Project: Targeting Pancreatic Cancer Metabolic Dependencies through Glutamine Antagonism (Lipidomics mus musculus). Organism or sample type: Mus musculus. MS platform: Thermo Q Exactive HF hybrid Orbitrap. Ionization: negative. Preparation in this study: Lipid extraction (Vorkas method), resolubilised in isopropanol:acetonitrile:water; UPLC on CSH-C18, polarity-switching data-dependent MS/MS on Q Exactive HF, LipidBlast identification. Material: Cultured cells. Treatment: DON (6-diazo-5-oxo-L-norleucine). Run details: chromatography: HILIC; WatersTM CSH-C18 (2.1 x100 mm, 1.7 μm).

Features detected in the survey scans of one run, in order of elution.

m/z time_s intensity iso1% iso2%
557.109 225 2.1e4 24 -
485.069 225 1.1e4 - -
436.292 225 6.1e3 - -
463.289 227 3.4e4 36 -
562.313 227 1.1e4 29 -
417.224 227 8.2e3 - -
403.208 227 7.4e3 - -
452.315 227 7.4e3 - -
415.262 228 5.8e4 22 35
425.291 228 5.5e4 27 -
385.236 228 3.4e4 25 -
388.211 228 2.7e4 23 -
371.221 228 2.2e4 25 -
361.192 228 1.3e4 - -
467.239 228 9.9e3 - -
453.224 228 8.7e3 - -
535.227 228 7.4e3 - -
389.291 230 4.1e4 27 -
465.322 230 2.1e4 28 -
365.247 230 8.8e3 - -
441.278 230 8.7e3 - -
375.275 230 8.3e3 - -
405.224 232 2.2e4 22 -
419.239 232 2.0e4 27 -
487.227 232 1.6e4 25 -
587.509 232 1.3e4 34 -
501.243 232 9.3e3 - -
569.230 232 8.4e3 28 -
473.211 232 7.6e3 - -
440.284 232 7.5e3 - -
422.214 232 7.3e3 - -
391.208 232 6.3e3 - -
555.215 233 6.3e3 - -
566.383 238 2.1e4 40 -
432.939 238 6.7e3 - -
552.368 238 6.3e3 - -
443.239 240 1.0e4 - -
361.236 241 2.9e4 29 -
364.211 241 1.6e4 19 -
429.224 241 9.4e3 - -
393.279 242 1.4e4 - -
394.283 242 6.2e3 - -
372.312 244 6.7e3 - -
568.399 246 5.9e4 30 -
394.263 248 1.6e4 - -
615.295 249 6.3e4 34 -
629.311 249 6.1e4 36 -
697.298 249 3.5e4 38 -
585.254 249 3.4e4 31 -
605.267 249 3.0e4 31 22
953.599 249 2.4e4 - -
553.875 249 2.2e4 68 -
563.271 249 2.0e4 21 -
683.283 249 1.9e4 28 -
632.285 249 1.9e4 45 -
650.356 249 1.9e4 37 -
797.580 249 1.7e4 59 -
711.314 249 1.6e4 40 -
779.302 249 1.5e4 33 -
608.241 249 1.2e4 - -
765.286 249 1.2e4 - -
369.241 249 1.1e4 - -
639.271 249 1.1e4 - -
714.289 249 1.0e4 - -
635.260 249 1.0e4 - -
692.214 249 9.8e3 38 -
689.239 249 9.5e3 - -
601.280 249 9.3e3 - -
373.045 249 9.1e3 17 -
563.302 249 9.0e3 - -
687.270 249 8.8e3 - -
793.318 249 8.1e3 - -
539.859 249 7.9e3 - -
690.244 249 7.4e3 - -
673.254 249 7.1e3 - -
434.339 249 6.9e3 - -
700.273 249 6.8e3 - -
623.294 249 6.8e3 - -
743.527 249 6.7e3 - -
368.247 249 6.7e3 - -
553.911 249 6.3e3 - -
618.270 249 6.2e3 - -
546.318 250 8.6e3 - -
422.932 250 6.7e3 - -
442.326 252 9.4e3 - -
641.092 252 7.5e3 - -
393.295 252 7.1e3 - -
490.188 256 7.4e3 - -
466.330 258 5.6e4 25 4
417.323 261 8.8e3 27 -
443.973 261 6.9e3 - -
441.323 262 3.6e4 - -
435.333 262 1.9e4 23 -
389.328 262 1.3e4 - -
425.305 262 1.3e4 - -
839.125 262 1.1e4 55 27
417.278 262 9.7e3 - -
427.307 262 9.5e3 29 -
467.320 265 6.1e3 - -
943.376 266 3.6e4 56 17
946.351 266 2.3e4 60 -
929.361 266 8.2e3 76 -
919.332 266 7.2e3 58 -
430.969 266 6.1e3 - -
506.422 269 1.5e4 32 -
461.349 269 1.2e4 32 -
451.320 269 7.9e3 31 32
553.875 270 1.9e4 - -
459.291 273 6.4e3 - -
387.252 274 1.1e4 - -
390.227 274 1.1e4 - -
373.236 274 6.7e3 - -
395.296 275 3.7e4 35 -
458.292 277 9.0e3 - -
467.338 277 7.7e3 - -
389.302 278 1.3e4 - -
610.410 282 1.0e4 24 -
391.265 282 7.1e3 - -
797.114 283 2.4e4 49 33
825.109 283 1.7e4 37 32
419.296 283 1.2e4 - -
479.317 283 9.6e3 - -
842.099 283 7.0e3 32 -
399.207 283 6.1e3 - -
419.239 285 5.8e4 22 -
405.224 285 5.6e4 20 -
587.508 285 3.9e4 32 -
487.227 285 3.9e4 20 -
533.455 285 3.3e4 28 -
501.243 285 2.4e4 23 -
440.284 285 2.1e4 24 -
615.459 285 2.1e4 39 -
422.214 285 1.9e4 18 -
569.230 285 1.7e4 31 -
473.211 285 1.6e4 - -
395.195 285 1.6e4 24 36
413.222 285 1.6e4 24 -
555.214 285 1.5e4 24 -
477.198 285 1.4e4 19 28
479.168 285 1.1e4 - -
495.226 285 1.0e4 - -
697.462 285 1.0e4 41 -
583.246 285 9.5e3 - -
375.183 285 9.1e3 - -
481.210 285 9.0e3 - -
504.217 285 9.0e3 26 -
391.208 285 8.8e3 - -
463.183 285 8.7e3 - -
637.218 285 8.4e3 34 -
397.164 285 7.8e3 - -
683.447 285 7.7e3 - -
545.186 285 7.6e3 - -
355.158 285 7.5e3 - -
351.221 285 7.0e3 - -
765.450 285 7.0e3 - -
563.213 285 6.9e3 - -
559.201 285 6.6e3 - -
480.172 285 6.6e3 - -
490.202 285 6.2e3 - -
561.171 285 6.0e3 - -
429.198 285 6.0e3 - -
651.234 286 6.8e3 - -
479.374 287 6.2e3 - -
385.236 289 8.3e3 - -
461.349 293 6.4e4 31 5
437.304 293 5.9e4 22 32
447.333 293 3.4e4 23 -
464.323 293 1.1e4 33 -
483.327 293 7.2e3 - -
393.295 293 6.5e3 - -
431.239 294 4.4e4 18 -
445.255 294 4.2e4 22 -
513.242 294 2.7e4 18 -
613.524 294 2.5e4 40 -
527.258 294 1.8e4 32 -
448.230 294 1.5e4 14 -
595.246 294 1.5e4 33 -
421.211 294 1.5e4 - -
585.487 294 1.4e4 - -
499.227 294 1.3e4 21 -
401.198 294 9.5e3 - -
439.238 294 9.5e3 - -
350.240 294 9.1e3 - -
581.230 294 9.0e3 38 -
417.224 294 7.8e3 - -
377.237 294 7.8e3 - -
530.233 294 7.6e3 - -
667.491 294 7.6e3 - -
559.471 294 7.4e3 - -
423.180 294 6.4e3 - -
521.241 294 6.4e3 - -
507.225 294 6.3e3 - -
489.198 294 6.1e3 - -
466.300 295 1.7e4 31 -
505.183 295 9.5e3 48 -
503.214 295 8.8e3 - -
481.331 295 6.4e3 - -
401.327 297 2.9e4 30 -
459.336 298 1.7e4 30 33
483.381 299 2.3e4 28 -
